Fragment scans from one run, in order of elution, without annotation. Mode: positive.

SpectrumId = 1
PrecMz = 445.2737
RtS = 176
	445.274 | 1.00
	277.077 | 0.25
	443.276 | 0.16
	107.079 | 0.10
	132.073 | 0.10
	162.029 | 0.10
	145.950 | 0.10
	149.055 | 0.10
	443.294 | 0.10
	254.021 | 0.10
	429.247 | 0.10
	443.229 | 0.09
	428.720 | 0.09
	347.169 | 0.09
	402.668 | 0.09
	243.919 | 0.08
	185.873 | 0.08
	338.161 | 0.08
	389.005 | 0.08
	206.175 | 0.08
	381.126 | 0.08
	153.017 | 0.07
END

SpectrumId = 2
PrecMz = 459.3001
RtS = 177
	459.300 | 1.00
	293.084 | 0.11
	457.284 | 0.07
	456.257 | 0.04
	191.061 | 0.04
	112.077 | 0.04
	207.004 | 0.04
	415.381 | 0.03
	439.840 | 0.03
	155.175 | 0.03
	47.051 | 0.03
	176.972 | 0.03
	425.452 | 0.03
	154.018 | 0.03
	166.161 | 0.03
	133.966 | 0.03
	143.098 | 0.03
	295.084 | 0.03
	417.180 | 0.03
	145.982 | 0.03
	298.864 | 0.03
	110.085 | 0.03
END

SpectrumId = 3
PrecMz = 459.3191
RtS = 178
	459.319 | 1.00
	293.092 | 0.11
	162.902 | 0.09
	457.361 | 0.06
	457.410 | 0.05
	184.883 | 0.05
	116.985 | 0.04
	440.863 | 0.04
	374.229 | 0.04
	179.032 | 0.04
	352.154 | 0.04
	204.031 | 0.04
	293.196 | 0.04
	154.966 | 0.04
	190.097 | 0.04
	321.143 | 0.04
	343.212 | 0.04
	138.999 | 0.03
	163.211 | 0.03
	147.110 | 0.03
	137.923 | 0.03
	177.972 | 0.03
END

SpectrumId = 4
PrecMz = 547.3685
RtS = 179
	547.366 | 1.00
	545.483 | 0.12
	545.360 | 0.12
	381.147 | 0.10
	505.316 | 0.08
	95.084 | 0.08
	301.028 | 0.08
	545.287 | 0.08
	381.272 | 0.07
	313.153 | 0.07
	135.122 | 0.07
	407.298 | 0.07
	223.094 | 0.06
	429.279 | 0.06
	116.047 | 0.06
	225.917 | 0.06
	270.237 | 0.06
	545.427 | 0.06
	416.307 | 0.06
	223.197 | 0.06
	140.064 | 0.06
	185.884 | 0.06
END

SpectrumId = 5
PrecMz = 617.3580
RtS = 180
	617.362 | 1.00
	539.982 | 0.86
	615.547 | 0.58
	557.987 | 0.51
	475.982 | 0.43
	477.967 | 0.35
	415.955 | 0.30
	331.944 | 0.24
	309.966 | 0.20
	191.053 | 0.19
	116.068 | 0.18
	287.788 | 0.18
	140.068 | 0.17
	249.894 | 0.17
	364.250 | 0.17
	393.953 | 0.17
	425.318 | 0.17
	185.184 | 0.16
	310.285 | 0.16
	373.948 | 0.16
	329.216 | 0.16
	191.804 | 0.16
END

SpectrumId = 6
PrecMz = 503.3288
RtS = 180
	503.331 | 1.00
	337.115 | 0.06
	501.311 | 0.06
	352.167 | 0.05
	334.958 | 0.05
	501.267 | 0.05
	403.224 | 0.05
	501.386 | 0.05
	163.104 | 0.05
	145.093 | 0.05
	203.095 | 0.05
	365.135 | 0.05
	321.145 | 0.04
	501.346 | 0.04
	460.314 | 0.04
	447.231 | 0.04
	287.121 | 0.04
	339.123 | 0.04
	501.182 | 0.04
	273.168 | 0.04
	137.092 | 0.04
	138.092 | 0.04
END

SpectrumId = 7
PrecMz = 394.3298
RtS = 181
	394.328 | 1.00
	134.090 | 0.19
	124.080 | 0.08
	349.217 | 0.07
	141.013 | 0.07
	135.094 | 0.06
	209.059 | 0.05
	322.241 | 0.05
	187.016 | 0.04
	282.179 | 0.04
	115.959 | 0.04
	135.079 | 0.04
	174.986 | 0.04
	93.065 | 0.04
	148.079 | 0.04
	150.974 | 0.04
	170.992 | 0.04
	211.121 | 0.04
	325.251 | 0.04
	137.089 | 0.04
	164.074 | 0.04
	165.084 | 0.04
END

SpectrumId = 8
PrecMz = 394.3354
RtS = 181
	394.336 | 1.00
	134.093 | 0.19
	323.251 | 0.05
	132.992 | 0.05
	174.994 | 0.03
	324.247 | 0.03
	128.109 | 0.03
	135.089 | 0.03
	187.047 | 0.03
	191.021 | 0.03
	170.987 | 0.03
	291.108 | 0.03
	292.796 | 0.03
	155.004 | 0.03
	231.068 | 0.03
	184.973 | 0.03
	322.248 | 0.03
	215.081 | 0.02
	152.993 | 0.02
	168.024 | 0.02
	179.132 | 0.02
	180.999 | 0.02
END

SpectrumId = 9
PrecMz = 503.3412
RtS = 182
	503.339 | 1.00
	337.125 | 0.11
	291.216 | 0.06
	170.058 | 0.06
	327.315 | 0.06
	162.014 | 0.06
	486.820 | 0.06
	498.437 | 0.06
	398.733 | 0.05
	500.445 | 0.05
	145.925 | 0.05
	501.802 | 0.05
	166.056 | 0.05
	164.982 | 0.05
	500.391 | 0.05
	338.204 | 0.05
	403.235 | 0.05
	133.102 | 0.05
	387.203 | 0.04
	335.112 | 0.04
	336.094 | 0.04
	274.951 | 0.04
END

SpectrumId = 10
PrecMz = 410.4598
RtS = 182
	410.460 | 1.00
	149.017 | 0.17
	214.246 | 0.10
	194.069 | 0.07
	153.851 | 0.07
	242.275 | 0.07
	161.117 | 0.07
	121.100 | 0.06
	100.108 | 0.06
	109.098 | 0.06
	147.090 | 0.06
	141.065 | 0.06
	213.004 | 0.06
	111.077 | 0.06
	215.250 | 0.06
	317.263 | 0.05
	408.264 | 0.05
	264.236 | 0.05
	310.210 | 0.05
	155.172 | 0.05
	184.015 | 0.05
	132.987 | 0.05
END

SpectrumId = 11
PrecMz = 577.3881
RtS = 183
	577.386 | 1.00
	309.082 | 0.21
	325.068 | 0.20
	224.986 | 0.17
	495.288 | 0.16
	575.365 | 0.15
	240.977 | 0.15
	409.183 | 0.15
	226.988 | 0.14
	225.989 | 0.14
	323.103 | 0.14
	242.994 | 0.13
	256.980 | 0.13
	341.098 | 0.13
	575.395 | 0.13
	107.086 | 0.13
	238.969 | 0.12
	186.055 | 0.12
	279.883 | 0.12
	133.105 | 0.12
	407.205 | 0.12
	235.204 | 0.11
END

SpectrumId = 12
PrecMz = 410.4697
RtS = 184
	410.467 | 1.00
	242.279 | 0.18
	128.152 | 0.12
	214.250 | 0.11
	133.082 | 0.11
	270.760 | 0.09
	364.405 | 0.09
	201.024 | 0.09
	133.100 | 0.09
	348.064 | 0.09
	408.019 | 0.09
	232.111 | 0.09
	175.149 | 0.08
	280.781 | 0.08
	126.974 | 0.08
	127.146 | 0.08
	309.157 | 0.08
	149.951 | 0.07
	247.056 | 0.07
	297.288 | 0.07
	299.108 | 0.07
	170.993 | 0.07
END

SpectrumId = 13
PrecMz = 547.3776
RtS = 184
	547.377 | 1.00
	381.149 | 0.16
	545.492 | 0.15
	375.046 | 0.12
	299.345 | 0.12
	545.359 | 0.11
	158.968 | 0.09
	249.188 | 0.09
	286.819 | 0.09
	252.895 | 0.08
	275.125 | 0.08
	107.089 | 0.08
	148.984 | 0.08
	464.274 | 0.08
	499.242 | 0.08
	239.018 | 0.08
	307.141 | 0.08
	363.988 | 0.08
	390.068 | 0.08
	215.012 | 0.07
	111.082 | 0.07
	456.486 | 0.07
END

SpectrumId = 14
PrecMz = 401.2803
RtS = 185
	401.282 | 1.00
	115.965 | 0.27
	117.956 | 0.21
	312.291 | 0.18
	233.075 | 0.16
	338.959 | 0.14
	399.265 | 0.13
	95.085 | 0.12
	126.957 | 0.12
	351.773 | 0.12
	125.985 | 0.11
	393.966 | 0.11
	98.962 | 0.11
	250.032 | 0.11
	265.940 | 0.11
	376.944 | 0.11
	107.141 | 0.10
	97.873 | 0.10
	243.934 | 0.10
	399.204 | 0.10
	242.874 | 0.10
	229.915 | 0.10
END

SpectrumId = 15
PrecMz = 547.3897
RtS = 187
	547.388 | 1.00
	381.161 | 0.26
	381.029 | 0.24
	545.485 | 0.18
	365.161 | 0.14
	354.655 | 0.13
	167.046 | 0.13
	340.206 | 0.13
	528.545 | 0.13
	536.338 | 0.13
	298.362 | 0.12
	227.086 | 0.12
	280.848 | 0.12
	394.218 | 0.12
	147.117 | 0.12
	142.966 | 0.11
	305.790 | 0.11
	422.431 | 0.11
	115.966 | 0.11
	409.189 | 0.11
	101.072 | 0.11
	152.013 | 0.11
END

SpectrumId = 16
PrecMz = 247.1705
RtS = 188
	124.090 | 1.00
	148.089 | 0.37
	107.061 | 0.19
	165.117 | 0.18
	120.955 | 0.12
	146.975 | 0.12
	216.146 | 0.12
	139.985 | 0.11
	160.990 | 0.11
	114.968 | 0.11
	143.081 | 0.11
	109.109 | 0.10
	125.095 | 0.10
	140.984 | 0.09
	218.097 | 0.09
	108.069 | 0.09
	146.958 | 0.09
	117.963 | 0.09
	188.049 | 0.09
	230.176 | 0.09
	132.970 | 0.09
	191.004 | 0.09
END

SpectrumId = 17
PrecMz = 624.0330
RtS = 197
	622.029 | 1.00
	540.005 | 0.13
	477.989 | 0.07
	475.993 | 0.04
	393.971 | 0.04
	558.018 | 0.04
	624.033 | 0.03
	415.972 | 0.03
	541.008 | 0.02
	413.976 | 0.02
	455.986 | 0.02
	351.959 | 0.02
	331.953 | 0.02
END

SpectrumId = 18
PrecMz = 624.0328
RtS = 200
	622.028 | 1.00
	540.005 | 0.13
	477.987 | 0.06
	558.016 | 0.05
	393.968 | 0.04
	624.032 | 0.04
	455.988 | 0.03
	475.993 | 0.03
	413.977 | 0.03
	331.955 | 0.03
	541.007 | 0.02
	415.973 | 0.02
END

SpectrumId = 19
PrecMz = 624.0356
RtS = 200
	622.028 | 1.00
	540.005 | 0.16
	477.989 | 0.07
	558.013 | 0.06
	624.031 | 0.04
	393.968 | 0.04
	455.986 | 0.03
	475.992 | 0.03
	413.975 | 0.03
	331.954 | 0.03
	415.972 | 0.03
	541.005 | 0.02
END

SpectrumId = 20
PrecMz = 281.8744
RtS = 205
	190.872 | 1.00
	200.868 | 0.87
	208.881 | 0.58
	218.868 | 0.44
	228.861 | 0.43
	113.966 | 0.39
	213.889 | 0.32
	231.899 | 0.27
	184.873 | 0.26
	236.878 | 0.24
	172.864 | 0.22
	188.879 | 0.21
	209.883 | 0.20
	191.874 | 0.18
	188.856 | 0.16
	175.878 | 0.15
	198.872 | 0.14
	206.884 | 0.13
	217.869 | 0.13
	226.898 | 0.13
	216.874 | 0.12
	241.883 | 0.11
END

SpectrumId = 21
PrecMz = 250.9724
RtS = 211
	115.960 | 1.00
	133.970 | 0.46
	117.961 | 0.14
	204.987 | 0.11
	175.877 | 0.11
	170.875 | 0.11
	189.871 | 0.11
	164.982 | 0.10
	97.952 | 0.10
	142.995 | 0.10
	235.163 | 0.10
	115.985 | 0.10
	124.973 | 0.10
	225.889 | 0.10
	116.961 | 0.10
	149.937 | 0.09
	163.947 | 0.09
	208.888 | 0.09
	150.911 | 0.09
	107.064 | 0.09
	190.872 | 0.09
	130.979 | 0.08
END

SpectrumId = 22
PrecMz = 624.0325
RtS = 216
	622.029 | 1.00
	540.006 | 0.13
	477.988 | 0.07
	558.016 | 0.05
	393.970 | 0.04
	455.988 | 0.04
	475.993 | 0.04
	413.975 | 0.03
	624.032 | 0.03
	415.973 | 0.02
	331.954 | 0.02
END

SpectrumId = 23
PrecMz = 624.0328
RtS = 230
	622.029 | 1.00
	540.006 | 0.12
	477.989 | 0.06
	558.016 | 0.05
	393.970 | 0.03
	413.975 | 0.03
	475.992 | 0.03
	455.985 | 0.03
	624.032 | 0.02
	415.974 | 0.02
	331.952 | 0.02
END

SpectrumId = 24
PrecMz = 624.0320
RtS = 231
	622.029 | 1.00
	540.005 | 0.14
	477.989 | 0.05
	558.016 | 0.05
	475.992 | 0.03
	393.969 | 0.03
	455.986 | 0.03
	624.032 | 0.03
	415.972 | 0.03
	413.975 | 0.03
END

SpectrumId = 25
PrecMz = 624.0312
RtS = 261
	622.028 | 1.00
	540.005 | 0.11
	477.988 | 0.05
	558.016 | 0.04
	393.970 | 0.03
	475.992 | 0.03
	455.985 | 0.03
	624.030 | 0.02
	331.953 | 0.02
END

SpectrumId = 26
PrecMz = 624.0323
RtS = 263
	622.029 | 1.00
	540.005 | 0.13
	477.988 | 0.05
	558.014 | 0.04
	393.969 | 0.03
	475.991 | 0.03
	455.987 | 0.03
	413.975 | 0.02
END

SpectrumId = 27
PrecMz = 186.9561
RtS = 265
	100.933 | 1.00
	118.943 | 0.77
	128.942 | 0.46
	97.970 | 0.40
	141.959 | 0.25
	145.931 | 0.22
	135.943 | 0.22
	144.919 | 0.21
	117.935 | 0.20
	98.970 | 0.17
	183.906 | 0.17
	131.973 | 0.15
	90.951 | 0.15
	102.953 | 0.15
	120.946 | 0.15
	118.963 | 0.14
	116.929 | 0.14
	129.905 | 0.13
	89.939 | 0.13
	104.888 | 0.13
	102.937 | 0.13
	99.970 | 0.12
END

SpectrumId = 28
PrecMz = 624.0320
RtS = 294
	622.029 | 1.00
	540.004 | 0.11
	477.988 | 0.05
	558.015 | 0.04
	393.970 | 0.03
	475.992 | 0.03
	455.985 | 0.02
END

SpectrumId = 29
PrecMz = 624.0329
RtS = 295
	622.029 | 1.00
	540.005 | 0.13
	477.987 | 0.05
	558.016 | 0.04
	475.991 | 0.03
	393.971 | 0.03
	455.986 | 0.03
	624.032 | 0.02
	331.953 | 0.02
	415.971 | 0.02
END

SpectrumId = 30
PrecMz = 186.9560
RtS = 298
	100.931 | 1.00
	97.970 | 0.49
	118.943 | 0.31
	135.945 | 0.20
	141.958 | 0.19
	128.938 | 0.18
	113.968 | 0.17
	145.928 | 0.17
	116.981 | 0.14
	96.964 | 0.13
	118.972 | 0.12
	89.947 | 0.11
	115.052 | 0.10
	129.939 | 0.10
	72.029 | 0.10
	95.975 | 0.10
	101.881 | 0.10
	136.963 | 0.10
	98.960 | 0.10
	122.112 | 0.10
	146.961 | 0.10
	148.018 | 0.10
END

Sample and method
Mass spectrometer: maXis
Sample: run type: blank; method: organic extract, maXis
Study: Human dataset
